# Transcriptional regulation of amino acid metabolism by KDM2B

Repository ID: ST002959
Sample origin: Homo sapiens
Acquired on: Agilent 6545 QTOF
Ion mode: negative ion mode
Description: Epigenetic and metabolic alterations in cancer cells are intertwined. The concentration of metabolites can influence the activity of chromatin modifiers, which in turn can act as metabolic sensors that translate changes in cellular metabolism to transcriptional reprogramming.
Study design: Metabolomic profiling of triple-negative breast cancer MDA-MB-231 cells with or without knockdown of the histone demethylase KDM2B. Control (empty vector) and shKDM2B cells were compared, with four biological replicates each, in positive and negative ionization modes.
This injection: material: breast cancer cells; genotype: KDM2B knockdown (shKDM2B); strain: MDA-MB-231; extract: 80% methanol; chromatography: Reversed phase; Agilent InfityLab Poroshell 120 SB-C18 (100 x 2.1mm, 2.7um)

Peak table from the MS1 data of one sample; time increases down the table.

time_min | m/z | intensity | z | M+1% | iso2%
0.07 | 233.1539 | 4.9e4 | 1 | 22 | -
0.45 | 207.8362 | 7.9e4 | - | - | -
0.48 | 190.9276 | 1.2e5 | - | - | -
0.52 | 207.8361 | 7.0e4 | - | - | -
0.53 | 219.0310 | 6.0e4 | - | - | -
0.54 | 151.0598 | 4.1e4 | - | - | -
0.62 | 207.9307 | 6.7e4 | - | - | -
0.65 | 190.9969 | 1.1e5 | - | - | -
0.72 | 207.9305 | 6.7e4 | - | - | -
0.80 | 207.8361 | 7.2e4 | - | - | -
0.82 | 190.9969 | 1.1e5 | - | - | -
0.91 | 207.9305 | 6.6e4 | - | - | -
0.94 | 178.9769 | 2.4e5 | - | - | -
0.94 | 206.9720 | 1.6e5 | - | - | -
0.94 | 342.1796 | 6.8e4 | 1 | 12 | 35
0.94 | 409.2667 | 5.9e4 | 1 | 25 | -
0.95 | 626.2655 | 2.4e5 | 1 | 26 | 7
0.95 | 352.2094 | 1.7e5 | 1 | 16 | -
0.95 | 634.2458 | 8.6e4 | 1 | 28 | 36
0.95 | 174.0445 | 7.7e4 | - | - | -
0.95 | 222.9838 | 5.2e4 | - | - | -
0.95 | 658.2898 | 5.0e4 | 1 | 31 | -
0.97 | 289.0582 | 7.3e4 | - | - | -
0.98 | 138.9197 | 1.0e5 | 1 | 12 | 67
0.98 | 694.2382 | 5.2e4 | 1 | 43 | -
0.99 | 166.9232 | 1.8e5 | - | - | -
0.99 | 249.0102 | 1.1e5 | 1 | 11 | -
0.99 | 186.9723 | 6.5e4 | - | - | -
0.99 | 378.9078 | 5.8e4 | 1 | 31 | -
0.99 | 191.9452 | 5.2e4 | - | - | -
0.99 | 216.9831 | 5.1e4 | - | - | -
0.99 | 408.8649 | 5.0e4 | - | - | -
1.00 | 146.9601 | 3.5e5 | - | - | -
1.00 | 278.9072 | 3.5e5 | 1 | 13 | 47
1.00 | 168.8352 | 3.1e5 | - | - | -
1.00 | 102.9873 | 2.8e5 | - | - | -
1.00 | 516.8977 | 2.8e5 | 1 | 51 | 52
1.00 | 234.9770 | 2.7e5 | - | - | -
1.00 | 532.8754 | 2.1e5 | 1 | 30 | 30
1.00 | 244.9633 | 1.8e5 | 1 | 26 | 38
1.00 | 178.9479 | 1.7e5 | - | - | -
1.00 | 318.9465 | 1.5e5 | 1 | 16 | -
1.00 | 312.9033 | 1.4e5 | 1 | 15 | 58
1.00 | 154.9317 | 1.4e5 | - | - | -
1.00 | 392.8871 | 1.3e5 | - | - | -
1.00 | 302.9693 | 1.3e5 | 1 | 33 | -
1.00 | 500.9202 | 1.1e5 | - | - | -
1.00 | 156.9285 | 1.0e5 | - | - | -
1.00 | 189.9886 | 1.0e5 | - | - | -
1.00 | 434.8719 | 9.5e4 | - | - | -
1.00 | 276.9538 | 8.3e4 | - | - | -
1.00 | 292.9295 | 7.6e4 | - | - | -
1.00 | 502.9165 | 7.2e4 | - | - | -
1.00 | 376.9101 | 7.2e4 | - | - | -
1.00 | 394.8846 | 7.2e4 | - | - | -
1.00 | 548.8516 | 7.2e4 | - | - | -
1.00 | 348.9579 | 7.1e4 | 1 | 22 | -
1.00 | 220.9964 | 6.8e4 | - | - | -
1.00 | 122.9507 | 6.8e4 | - | - | -
1.00 | 501.9215 | 6.6e4 | - | - | -
1.00 | 328.8801 | 6.3e4 | - | - | -
1.00 | 332.9799 | 6.3e4 | 1 | 28 | -
1.00 | 163.0410 | 5.6e4 | - | - | -
1.00 | 322.9411 | 5.5e4 | - | - | -
1.00 | 219.9995 | 5.3e4 | - | - | -
1.00 | 266.9252 | 4.7e4 | - | - | -
1.00 | 488.9013 | 4.5e4 | - | - | -
1.00 | 110.9415 | 4.4e4 | - | - | -
1.00 | 390.9337 | 3.8e4 | - | - | -
1.00 | 308.9069 | 3.8e4 | - | - | -
1.00 | 377.9114 | 3.8e4 | - | - | -
1.00 | 444.8586 | 3.8e4 | - | - | -
1.02 | 198.9220 | 1.4e5 | - | - | -
1.02 | 190.9858 | 1.4e5 | - | - | -
1.02 | 136.8709 | 1.4e5 | 1 | 11 | -
1.02 | 200.9187 | 7.6e4 | - | - | -
1.02 | 252.9011 | 5.8e4 | - | - | -
1.02 | 597.1515 | 5.5e4 | - | - | -
1.02 | 406.9102 | 4.9e4 | - | - | -
1.02 | 307.1369 | 4.8e4 | - | - | -
1.02 | 151.9464 | 4.3e4 | - | - | -
1.02 | 372.9017 | 2.3e5 | - | - | -
1.02 | 342.9428 | 2.1e5 | - | - | -
1.02 | 486.8826 | 1.9e5 | - | - | -
1.04 | 121.0281 | 1.4e5 | - | - | -
1.05 | 442.8941 | 2.3e5 | - | - | -
1.05 | 308.9809 | 2.2e5 | - | - | -
1.05 | 510.8813 | 1.8e5 | - | - | -
1.05 | 240.9938 | 1.6e5 | - | - | -
1.06 | 857.8406 | 3.3e5 | - | - | -
1.06 | 645.8877 | 2.7e5 | - | - | -
1.06 | 906.8415 | 2.6e5 | - | - | -
1.06 | 714.3753 | 2.3e5 | - | - | -
1.06 | 748.3710 | 2.2e5 | 2 | 120 | -
1.06 | 974.8254 | 1.8e5 | - | - | -
1.06 | 880.8388 | 1.8e5 | - | - | -
1.06 | 922.8159 | 1.8e5 | - | - | -
1.06 | 374.9062 | 1.7e5 | - | - | -
1.06 | 512.9439 | 1.7e5 | - | - | -
1.06 | 578.8697 | 1.7e5 | - | - | -
1.06 | 680.3820 | 1.6e5 | - | - | -
1.06 | 646.8581 | 1.6e5 | - | - | -
1.06 | 816.8589 | 1.6e5 | - | - | -
1.06 | 812.8512 | 1.5e5 | - | - | -
1.06 | 884.8451 | 1.5e5 | - | - | -
1.06 | 948.8237 | 1.5e5 | - | - | -
1.06 | 787.8463 | 1.3e5 | - | - | -
1.06 | 835.8432 | 1.2e5 | - | - | -
1.06 | 952.8336 | 1.1e5 | - | - | -
1.06 | 1017.8119 | 1.0e5 | - | - | -
1.06 | 914.8274 | 9.5e4 | - | - | -
1.07 | 849.8480 | 3.7e5 | - | - | -
1.07 | 754.8853 | 2.8e5 | - | - | -
1.07 | 827.8553 | 2.7e5 | - | - | -
1.07 | 759.8674 | 2.1e5 | - | - | -
1.07 | 691.8821 | 2.1e5 | - | - | -
1.07 | 1019.8182 | 1.9e5 | - | - | -
1.07 | 705.8849 | 1.6e5 | - | - | -
1.07 | 895.8445 | 1.5e5 | - | - | -
1.07 | 855.8306 | 1.5e5 | - | - | -
1.07 | 611.8942 | 1.4e5 | - | - | -
1.07 | 733.8622 | 1.4e5 | - | - | -
1.07 | 869.8361 | 1.3e5 | - | - | -
1.07 | 674.8642 | 1.1e5 | - | - | -
1.07 | 801.8512 | 1.1e5 | - | - | -
1.07 | 699.8672 | 1.0e5 | - | - | -
1.07 | 101.0228 | 9.5e4 | - | - | -
1.08 | 128.9583 | 2.3e5 | - | - | -
1.08 | 644.8522 | 1.7e5 | - | - | -
1.12 | 256.8761 | 3.3e5 | - | - | -
1.12 | 134.9421 | 3.1e5 | - | - | -
1.13 | 409.7444 | 2.9e5 | - | - | -
1.13 | 438.7226 | 2.9e5 | - | - | -
1.13 | 668.6011 | 1.6e5 | - | - | -
1.13 | 597.6279 | 1.5e5 | - | - | -
1.14 | 655.5837 | 8.0e4 | - | - | -
1.17 | 691.5168 | 1.1e5 | - | - | -
1.17 | 748.4815 | 9.5e4 | - | - | -
1.19 | 414.7354 | 3.4e5 | - | - | -
1.19 | 380.7411 | 3.4e5 | - | - | -
1.19 | 806.4486 | 3.1e5 | - | - | -
1.19 | 684.5428 | 2.9e5 | - | - | -
1.19 | 168.8565 | 2.9e5 | - | - | -
1.19 | 552.6118 | 2.8e5 | - | - | -
1.19 | 517.6419 | 2.8e5 | - | - | -
1.19 | 379.7421 | 2.6e5 | - | - | -
1.19 | 636.5213 | 2.6e5 | - | - | -
1.19 | 378.7428 | 2.5e5 | - | - | -
1.19 | 662.5444 | 2.4e5 | - | - | -
1.19 | 658.5521 | 2.3e5 | - | - | -
1.19 | 692.4839 | 2.2e5 | - | - | -
1.19 | 166.8593 | 2.2e5 | - | - | -
1.19 | 553.6104 | 2.2e5 | - | - | -
1.19 | 551.6117 | 2.2e5 | - | - | -
1.19 | 424.7184 | 1.9e5 | - | - | -
1.19 | 304.8534 | 1.8e5 | - | - | -
1.19 | 538.6856 | 1.8e5 | - | - | -
1.19 | 834.4221 | 1.8e5 | - | - | -
1.19 | 777.4571 | 1.8e5 | 1 | 66 | -
1.19 | 776.4632 | 1.7e5 | - | - | -
1.19 | 736.4644 | 1.7e5 | - | - | -
1.19 | 689.5211 | 1.6e5 | - | - | -
1.19 | 836.4174 | 1.6e5 | - | - | -
1.19 | 535.6454 | 1.6e5 | - | - | -
1.19 | 349.7644 | 1.6e5 | - | - | -
1.19 | 838.4153 | 1.5e5 | - | - | -
1.19 | 540.6380 | 1.4e5 | - | - | -
1.19 | 140.9168 | 1.2e5 | - | - | -
1.19 | 664.5394 | 1.2e5 | - | - | -
1.19 | 860.4120 | 1.1e5 | - | - | -
1.19 | 699.5035 | 1.1e5 | - | - | -
1.19 | 750.4714 | 1.0e5 | - | - | -
1.20 | 611.5678 | 3.4e5 | - | - | -
1.20 | 575.6020 | 3.4e5 | - | - | -
1.20 | 704.5321 | 3.4e5 | - | - | -
1.20 | 493.6539 | 3.3e5 | - | - | -
1.20 | 790.4314 | 3.3e5 | - | - | -
1.20 | 523.6312 | 3.3e5 | - | - | -
1.20 | 718.5049 | 3.3e5 | - | - | -
1.20 | 542.6297 | 3.1e5 | - | - | -
1.20 | 513.6466 | 3.1e5 | - | - | -
1.20 | 494.6522 | 3.0e5 | - | - | -
1.20 | 812.3947 | 3.0e5 | - | - | -
1.20 | 808.4011 | 2.9e5 | - | - | -
1.20 | 634.5242 | 2.8e5 | - | - | -
1.20 | 720.4996 | 2.8e5 | - | - | -
1.20 | 631.5611 | 2.5e5 | - | - | -
1.20 | 814.3916 | 2.5e5 | - | - | -
1.20 | 600.5920 | 2.5e5 | - | - | -
1.20 | 521.6338 | 2.3e5 | - | - | -
1.20 | 760.4914 | 2.3e5 | 1 | 42 | -
1.20 | 694.4795 | 2.3e5 | - | - | -
1.20 | 669.5269 | 2.3e5 | - | - | -
1.20 | 426.7151 | 2.3e5 | - | - | -
1.20 | 492.6553 | 2.3e5 | - | - | -
1.20 | 682.5463 | 2.1e5 | - | - | -
1.20 | 641.5459 | 2.1e5 | - | - | -
1.20 | 381.7386 | 2.0e5 | - | - | -
1.20 | 659.5422 | 2.0e5 | - | - | -
1.20 | 583.5881 | 1.9e5 | - | - | -
1.20 | 647.5293 | 1.8e5 | - | - | -
1.20 | 495.6503 | 1.7e5 | - | - | -
1.20 | 405.7166 | 1.7e5 | - | - | -
1.20 | 483.6688 | 1.6e5 | - | - | -
1.20 | 738.4632 | 1.5e5 | - | - | -
1.20 | 310.7980 | 1.5e5 | - | - | -
1.20 | 818.4516 | 1.5e5 | - | - | -
1.20 | 505.6668 | 1.4e5 | - | - | -
1.20 | 579.5935 | 1.4e5 | - | - | -
1.20 | 609.5709 | 1.3e5 | - | - | -
1.20 | 731.5105 | 1.3e5 | 1 | 66 | 76
1.20 | 854.4248 | 1.2e5 | - | - | -
1.20 | 757.4623 | 9.0e4 | - | - | -
1.21 | 601.5858 | 3.8e5 | - | - | -
1.21 | 368.7497 | 3.5e5 | - | - | -
1.21 | 457.6859 | 3.5e5 | - | - | -
1.21 | 603.5815 | 3.5e5 | - | - | -
1.21 | 455.6896 | 3.4e5 | - | - | -
1.21 | 674.5094 | 3.3e5 | - | - | -
1.21 | 497.6795 | 3.3e5 | - | - | -
1.21 | 604.5836 | 3.1e5 | 1 | 42 | -
1.21 | 499.6771 | 3.0e5 | - | - | -
1.21 | 473.6531 | 2.4e5 | - | - | -
1.21 | 719.4984 | 2.4e5 | - | - | -
1.21 | 820.4498 | 2.0e5 | - | - | -
1.21 | 615.5941 | 2.0e5 | - | - | -
1.21 | 552.7690 | 1.9e5 | - | - | -
1.21 | 721.4931 | 1.9e5 | - | - | -
1.21 | 449.8696 | 1.8e5 | - | - | -
1.21 | 822.4488 | 1.8e5 | - | - | -
1.21 | 378.8929 | 1.8e5 | - | - | -
1.21 | 571.6046 | 1.8e5 | - | - | -
1.21 | 492.8132 | 1.8e5 | - | - | -
1.21 | 547.6194 | 1.7e5 | - | - | -
1.21 | 173.1032 | 1.7e5 | - | - | -
1.21 | 503.6311 | 1.5e5 | - | - | -
1.21 | 407.7139 | 1.2e5 | - | - | -
1.21 | 856.4236 | 1.2e5 | - | - | -
1.21 | 491.6563 | 1.1e5 | - | - | -
1.22 | 391.9114 | 3.4e5 | - | - | -
1.22 | 451.8666 | 3.1e5 | - | - | -
1.22 | 175.0237 | 3.1e5 | - | - | -
1.22 | 341.9034 | 3.0e5 | - | - | -
1.22 | 343.8999 | 2.9e5 | - | - | -
1.22 | 590.6553 | 2.7e5 | - | - | -
1.22 | 335.9501 | 2.6e5 | - | - | -
1.22 | 154.0609 | 2.1e5 | - | - | -
1.22 | 556.8110 | 1.8e5 | - | - | -
1.22 | 176.0085 | 1.8e5 | - | - | -
1.22 | 297.8832 | 1.7e5 | - | - | -
1.22 | 459.7070 | 1.7e5 | - | - | -
1.22 | 673.5529 | 1.5e5 | - | - | -
1.22 | 299.8803 | 1.5e5 | - | - | -
1.22 | 376.8963 | 1.4e5 | - | - | -
1.22 | 567.7839 | 1.2e5 | - | - | -
1.23 | 453.9120 | 3.7e5 | - | - | -
1.23 | 288.8169 | 3.7e5 | - | - | -
1.23 | 333.9529 | 3.7e5 | - | - | -
1.23 | 382.9348 | 3.7e5 | - | - | -
1.23 | 222.9149 | 3.6e5 | - | - | -
1.23 | 397.9500 | 3.5e5 | - | - | -
1.23 | 455.9090 | 3.5e5 | - | - | -
1.23 | 183.0348 | 3.4e5 | - | - | -
1.23 | 127.0500 | 3.2e5 | - | - | -
1.23 | 135.8934 | 2.9e5 | - | - | -
1.23 | 319.9213 | 2.7e5 | - | - | -
1.23 | 183.9621 | 2.5e5 | - | - | -
1.23 | 511.8710 | 2.4e5 | - | - | -
1.23 | 275.9939 | 2.4e5 | - | - | -
1.23 | 521.8181 | 2.3e5 | - | - | -
1.23 | 461.8620 | 2.3e5 | - | - | -
1.23 | 463.8595 | 2.2e5 | - | - | -
1.23 | 239.9240 | 2.2e5 | - | - | -
1.23 | 359.8838 | 2.0e5 | - | - | -
1.23 | 177.0396 | 2.0e5 | - | - | -
1.23 | 581.8262 | 1.8e5 | - | - | -
1.23 | 321.9185 | 1.7e5 | - | - | -
1.23 | 126.0018 | 1.6e5 | - | - | -
1.23 | 257.8108 | 1.3e5 | - | - | -
1.24 | 263.9603 | 3.8e5 | - | - | -
1.24 | 383.9193 | 3.6e5 | - | - | -
1.24 | 465.9032 | 3.4e5 | - | - | -
1.24 | 342.8740 | 3.4e5 | - | - | -
1.24 | 523.8634 | 3.3e5 | - | - | -
1.24 | 568.7214 | 3.3e5 | - | - | -
1.24 | 457.9539 | 3.2e5 | - | - | -
1.24 | 301.9249 | 3.1e5 | - | - | -
1.24 | 354.0724 | 3.1e5 | - | - | -
1.24 | 356.8247 | 2.5e5 | - | - | -
1.24 | 325.9606 | 2.5e5 | - | - | -
1.24 | 230.8577 | 2.5e5 | - | - | -
1.24 | 172.8981 | 1.9e5 | - | - | -
1.24 | 534.7412 | 1.8e5 | - | - | -
1.24 | 412.0310 | 1.8e5 | - | - | -
1.24 | 384.9793 | 1.6e5 | - | - | -
1.24 | 339.9911 | 1.6e5 | - | - | -
1.24 | 643.8234 | 1.5e5 | - | - | -
1.24 | 573.8694 | 1.4e5 | - | - | -
1.24 | 352.0275 | 1.2e5 | - | - | -
1.24 | 703.7783 | 1.2e5 | - | - | -
1.24 | 298.8657 | 1.0e5 | - | - | -
1.24 | 654.7028 | 9.7e4 | - | - | -
1.24 | 763.7815 | 6.4e4 | - | - | -
1.25 | 348.8200 | 3.6e5 | - | - | -
1.25 | 225.0611 | 3.5e5 | - | - | -
1.25 | 372.8638 | 3.4e5 | - | - | -
1.25 | 232.9016 | 3.3e5 | - | - | -
1.25 | 574.7601 | 3.1e5 | - | - | -
1.25 | 343.0909 | 3.1e5 | - | - | -
1.25 | 516.8026 | 2.9e5 | - | - | -
1.25 | 435.9707 | 2.8e5 | - | - | -
1.25 | 416.8284 | 2.7e5 | - | - | -
1.25 | 286.0598 | 2.6e5 | - | - | -
1.25 | 512.9086 | 2.6e5 | - | - | -
1.25 | 506.7227 | 2.4e5 | - | - | -
1.25 | 536.7870 | 2.4e5 | - | - | -
1.25 | 563.8798 | 2.4e5 | - | - | -
1.25 | 585.8640 | 2.4e5 | - | - | -
1.25 | 476.7830 | 2.4e5 | - | - | -
1.25 | 516.9498 | 2.3e5 | - | - | -
1.25 | 296.8690 | 2.2e5 | - | - | -
1.25 | 316.0126 | 2.2e5 | - | - | -
1.25 | 221.9835 | 2.2e5 | - | - | -
1.25 | 214.0482 | 2.2e5 | - | - | -
1.25 | 294.0692 | 2.1e5 | - | - | -
1.25 | 527.9042 | 2.1e5 | - | - | -
1.25 | 594.7443 | 2.1e5 | - | - | -
1.25 | 207.0439 | 2.0e5 | - | - | -
1.25 | 656.7454 | 2.0e5 | - | - | -
1.25 | 630.7226 | 2.0e5 | - | - | -
1.25 | 501.8812 | 1.9e5 | - | - | -
1.25 | 284.9159 | 1.8e5 | - | - | -
1.25 | 574.9101 | 1.7e5 | - | - | -
1.25 | 399.9946 | 1.7e5 | - | - | -
1.25 | 692.7216 | 1.7e5 | - | - | -
1.25 | 373.9708 | 1.7e5 | - | - | -
1.25 | 251.9887 | 1.7e5 | - | - | -
1.25 | 478.8279 | 1.6e5 | - | - | -
1.25 | 519.9540 | 1.6e5 | - | - | -
1.25 | 647.8646 | 1.5e5 | - | - | -
1.25 | 365.0732 | 1.5e5 | - | - | -
1.25 | 475.9895 | 1.5e5 | - | - | -
1.25 | 163.0235 | 1.4e5 | - | - | -
1.25 | 754.7224 | 1.4e5 | - | - | -
1.25 | 345.0885 | 1.3e5 | - | - | -
1.25 | 690.6765 | 1.3e5 | - | - | -
1.25 | 316.9097 | 1.3e5 | - | - | -
1.25 | 212.0227 | 1.3e5 | - | - | -
1.25 | 705.8232 | 1.2e5 | - | - | -
1.25 | 189.0340 | 1.2e5 | - | - | -
1.25 | 152.0011 | 1.1e5 | - | - | -
1.25 | 258.8732 | 1.1e5 | - | - | -
1.25 | 462.7735 | 1.1e5 | - | - | -
1.25 | 173.0210 | 1.0e5 | - | - | -
1.25 | 435.8146 | 9.1e4 | - | - | -
1.25 | 694.7192 | 7.6e4 | - | - | -
1.25 | 714.7051 | 6.6e4 | - | - | -
1.26 | 300.0490 | 3.8e5 | - | - | -
1.26 | 674.7811 | 3.4e5 | - | - | -
1.26 | 323.0786 | 2.8e5 | - | - | -
1.26 | 247.0570 | 2.3e5 | - | - | -
1.26 | 652.8012 | 2.3e5 | - | - | -
1.26 | 632.7191 | 2.0e5 | - | - | -
1.26 | 405.0912 | 1.7e5 | - | - | -
1.26 | 492.8237 | 1.6e5 | - | - | -
1.26 | 602.4319 | 1.2e5 | - | - | -
1.26 | 427.0729 | 1.2e5 | - | - | -
1.26 | 119.9747 | 1.0e5 | - | - | -
1.26 | 542.4514 | 1.0e5 | - | - | -
1.26 | 129.0180 | 1.0e5 | - | - | -
1.26 | 540.4306 | 6.3e4 | - | - | -
1.28 | 263.0171 | 3.5e5 | - | - | -
1.28 | 824.0107 | 1.3e5 | - | - | -
1.28 | 116.0339 | 1.1e5 | - | - | -
1.28 | 171.0053 | 1.1e5 | - | - | -
1.28 | 121.9903 | 9.9e4 | - | - | -
1.28 | 925.9334 | 8.5e4 | - | - | -
1.28 | 418.8253 | 7.8e4 | - | - | -
1.28 | 570.4101 | 5.6e4 | - | - | -
1.29 | 347.9981 | 3.5e5 | - | - | -
1.29 | 525.9148 | 2.1e5 | - | - | -
1.29 | 122.9743 | 2.0e5 | - | - | -
1.29 | 199.0183 | 1.9e5 | - | - | -
1.29 | 467.9569 | 1.8e5 | - | - | -
1.29 | 366.0574 | 1.4e5 | - | - | -
1.29 | 565.9334 | 1.3e5 | - | - | -
1.29 | 282.0648 | 1.3e5 | - | - | -
1.29 | 596.7441 | 1.2e5 | - | - | -
1.29 | 428.0581 | 1.2e5 | - | - | -
1.29 | 503.9334 | 1.0e5 | - | - | -
1.29 | 685.0076 | 7.7e4 | - | - | -
1.29 | 585.0781 | 7.4e4 | - | - | -
1.29 | 587.9153 | 7.4e4 | - | - | -
1.29 | 571.4307 | 5.8e4 | - | - | -
1.30 | 233.0776 | 3.3e5 | - | - | -
1.30 | 343.9561 | 3.1e5 | - | - | -
1.30 | 405.9570 | 3.0e5 | - | - | -
1.30 | 463.9158 | 2.8e5 | - | - | -
1.30 | 222.0071 | 2.3e5 | - | - | -
1.30 | 318.0594 | 1.9e5 | - | - | -
